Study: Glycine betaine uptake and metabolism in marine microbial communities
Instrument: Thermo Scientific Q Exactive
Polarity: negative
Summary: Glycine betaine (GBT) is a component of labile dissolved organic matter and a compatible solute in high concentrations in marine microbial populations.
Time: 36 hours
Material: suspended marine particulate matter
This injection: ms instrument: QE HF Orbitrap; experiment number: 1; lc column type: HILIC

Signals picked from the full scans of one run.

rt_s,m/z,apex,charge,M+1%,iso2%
5,116.9274,3.3e7,-,-,-
5,80.9640,1.4e7,-,-,-
5,107.0352,5.2e6,-,-,-
5,83.0239,3.9e6,-,-,-
5,68.0129,1.9e6,-,-,-
5,131.0353,1.7e6,-,-,-
5,86.0235,1.6e6,-,-,-
5,99.9246,1.4e6,-,-,-
5,82.0286,1.4e6,-,-,-
5,171.0668,8.6e5,-,-,-
5,98.0236,7.1e5,-,-,-
7,85.9984,2.0e7,-,-,-
7,135.9441,1.4e7,-,-,-
7,137.9396,5.1e6,-,-,-
7,88.0392,2.5e6,-,-,-
8,61.9871,1.5e7,-,-,-
8,146.9651,9.0e5,-,-,-
8,114.9351,7.0e5,-,-,-
9,60.0079,3.7e6,-,-,-
9,75.0075,1.8e6,-,-,-
9,283.2645,1.2e6,-,-,-
11,107.0352,1.0e6,-,-,-
11,109.0396,9.0e5,-,-,-
11,65.0133,8.8e5,-,-,-
13,60.9829,1.5e6,-,-,-
17,60.9879,7.1e6,-,-,-
17,61.0012,9.1e5,-,-,-
21,106.0399,5.3e6,-,-,-
21,107.0352,1.3e6,-,-,-
21,132.0557,9.7e5,-,-,-
24,61.0003,1.4e6,-,-,-
28,61.0005,1.4e6,-,-,-
31,61.9871,2.5e6,-,-,-
31,60.9829,1.3e6,-,-,-
33,106.0400,4.8e6,-,-,-
33,107.0352,1.0e6,-,-,-
37,60.9830,1.4e6,-,-,-
45,107.0352,1.5e6,-,-,-
48,156.0116,8.9e6,1,7,5
48,60.8697,7.6e5,-,-,-
49,106.0399,8.1e6,-,-,-
49,60.0079,2.3e6,-,-,-
49,107.0352,1.9e6,-,-,-
49,132.0557,1.3e6,-,-,-
49,109.0396,1.1e6,-,-,-
49,91.0290,1.0e6,-,-,-
49,145.0510,8.5e5,-,-,-
51,60.9831,1.3e6,-,-,-
54,132.0557,1.2e6,-,-,-
58,61.9871,2.6e6,-,-,-
58,61.0002,1.2e6,-,-,-
60,106.0399,3.0e6,-,-,-
62,60.9943,1.8e7,1,1,-
67,120.0557,7.7e5,-,-,-
68,61.0006,1.4e6,-,-,-
70,60.9831,1.4e6,-,-,-
72,61.9871,2.3e6,-,-,-
74,60.9958,7.4e6,-,-,-
74,145.0511,1.1e6,-,-,-
74,82.0399,9.1e5,-,-,-
80,106.0399,1.3e7,1,5,-
80,107.0352,2.8e6,-,-,-
80,83.0239,2.5e6,-,-,-
80,109.0396,2.2e6,-,-,-
80,132.0557,1.6e6,-,-,-
80,145.0510,1.4e6,-,-,-
80,91.0290,1.2e6,-,-,-
80,65.0133,1.1e6,-,-,-
80,136.0506,8.5e5,-,-,-
80,92.0242,7.8e5,-,-,-
80,133.0510,7.4e5,-,-,-
80,121.0509,7.3e5,-,-,-
80,148.0507,7.3e5,-,-,-
80,171.0669,7.2e5,-,-,-
85,106.0399,9.4e6,-,-,-
85,107.0352,2.6e6,-,-,-
85,132.0557,1.4e6,-,-,-
85,61.1144,8.4e5,-,-,-
85,60.8696,8.1e5,-,-,-
85,120.0557,7.4e5,-,-,-
93,106.0400,1.4e7,-,-,-
93,107.0352,3.3e6,-,-,-
93,83.0239,3.0e6,-,-,-
93,109.0397,2.2e6,-,-,-
93,82.0399,1.7e6,-,-,-
93,145.0511,1.7e6,-,-,-
93,65.0133,1.6e6,-,-,-
93,91.0290,1.4e6,-,-,-
93,132.0558,1.4e6,-,-,-
93,92.0243,1.1e6,-,-,-
93,136.0507,7.5e5,-,-,-
93,121.0509,7.3e5,-,-,-
94,60.8697,7.3e5,-,-,-
97,60.9828,1.2e6,-,-,-
99,61.9871,2.3e6,-,-,-
101,106.0400,8.2e6,1,6,-
101,83.0239,2.3e6,-,-,-
101,107.0352,2.0e6,-,-,-
101,109.0396,1.5e6,-,-,-
101,91.0290,9.9e5,-,-,-
101,145.0511,8.3e5,-,-,-
101,82.0399,8.1e5,-,-,-
103,60.9831,1.3e6,-,-,-
110,132.0558,1.0e6,-,-,-
114,60.9957,6.2e6,-,-,-
114,162.9816,2.9e6,-,-,-
114,247.1703,1.9e6,1,16,-
114,118.9915,1.3e6,-,-,-
115,193.0899,2.1e6,1,8,-
116,61.0002,1.4e6,-,-,-
116,293.1762,9.8e5,1,23,-
118,199.1699,1.7e6,1,12,-
121,106.0399,7.6e6,-,-,-
121,60.9830,1.6e6,-,-,-
121,132.0557,9.0e5,-,-,-
121,65.0133,8.9e5,-,-,-
121,82.0398,8.6e5,-,-,-
121,91.0290,8.4e5,-,-,-
122,212.0747,2.6e8,1,10,5
122,60.9918,7.0e8,1,1,1
124,171.1383,2.2e6,1,11,-
125,60.9958,7.2e6,-,-,-
125,173.1176,1.6e6,1,10,-
128,60.9828,8.0e5,-,-,-
129,157.1226,5.1e6,1,11,-
132,107.0352,1.3e6,-,-,-
133,61.0010,9.8e5,-,-,-
133,213.9635,7.8e5,-,-,-
135,207.0118,4.5e6,1,11,5
135,143.1068,3.3e6,1,7,-
135,116.9274,2.4e6,-,-,-
137,61.9871,2.5e6,-,-,-
137,255.2331,1.4e6,-,-,-
140,61.0005,1.4e6,-,-,-
141,165.9631,1.2e6,-,-,-
143,60.8696,7.4e5,-,-,-
144,106.0399,8.0e6,1,5,-
144,107.0352,1.7e6,-,-,-
144,109.0396,1.4e6,-,-,-
144,91.0290,9.7e5,-,-,-
144,82.0398,9.2e5,-,-,-
144,145.0510,7.8e5,-,-,-
145,129.0911,1.8e6,1,8,-
145,132.0557,9.3e5,-,-,-
147,246.1136,1.4e7,1,15,1
147,202.1233,1.7e6,1,14,-
149,60.9831,1.5e6,-,-,-
151,61.9954,8.7e6,-,-,-
153,150.0011,8.8e5,-,-,-
154,134.0060,1.4e6,-,-,-
156,248.9733,3.2e7,-,-,-
156,62.9961,7.2e6,-,-,-
156,116.9274,3.6e6,-,-,-
156,61.9871,2.7e6,-,-,-
156,60.9827,1.2e6,-,-,-
158,178.0537,2.8e6,1,8,5
159,115.0753,1.1e7,1,6,-
159,170.0815,7.5e5,-,-,-
160,61.0004,1.4e6,-,-,-
160,131.0703,1.4e6,-,-,-
160,60.8696,7.7e5,-,-,-
161,74.9895,1.4e6,-,-,-
162,91.0209,1.6e7,1,3,3
162,451.3295,3.9e6,1,23,-
162,514.3247,1.9e6,1,21,-
162,513.3298,1.9e6,-,-,-
162,92.0205,8.5e5,-,-,-
162,157.0862,7.4e5,-,-,-
162,225.1606,2.5e7,1,13,-
162,101.0596,2.4e6,-,-,-
162,173.1176,1.2e6,-,-,-
162,237.1244,1.2e6,-,-,-
163,60.9918,6.4e8,-,-,-
163,209.0452,3.1e6,1,11,-
163,357.0620,9.0e5,1,27,-
165,107.0352,1.2e6,-,-,-
165,132.0557,7.3e5,-,-,-
166,61.0006,1.4e6,-,-,-
170,60.0079,1.9e6,1,7,-
172,61.9954,8.7e6,-,-,-
174,60.9829,1.3e6,-,-,-
175,60.8696,8.3e5,-,-,-
176,114.9352,7.6e5,-,-,-
177,124.9904,7.1e5,-,-,-
180,106.0399,9.5e6,1,5,-
180,107.0352,3.0e6,-,-,-
180,83.0239,2.3e6,-,-,-
180,109.0396,1.7e6,-,-,-
180,132.0557,1.2e6,-,-,-
180,145.0511,1.2e6,-,-,-
180,91.0290,1.1e6,-,-,-
180,82.0399,9.7e5,-,-,-
180,92.0242,7.7e5,-,-,-
180,65.0133,7.7e5,-,-,-
183,60.0079,2.3e6,-,-,-
184,337.9064,1.1e6,-,-,-
186,62.9961,7.0e6,-,-,-
186,107.0352,1.4e6,-,-,-
186,132.0557,9.0e5,-,-,-
187,60.9830,1.3e6,-,-,-
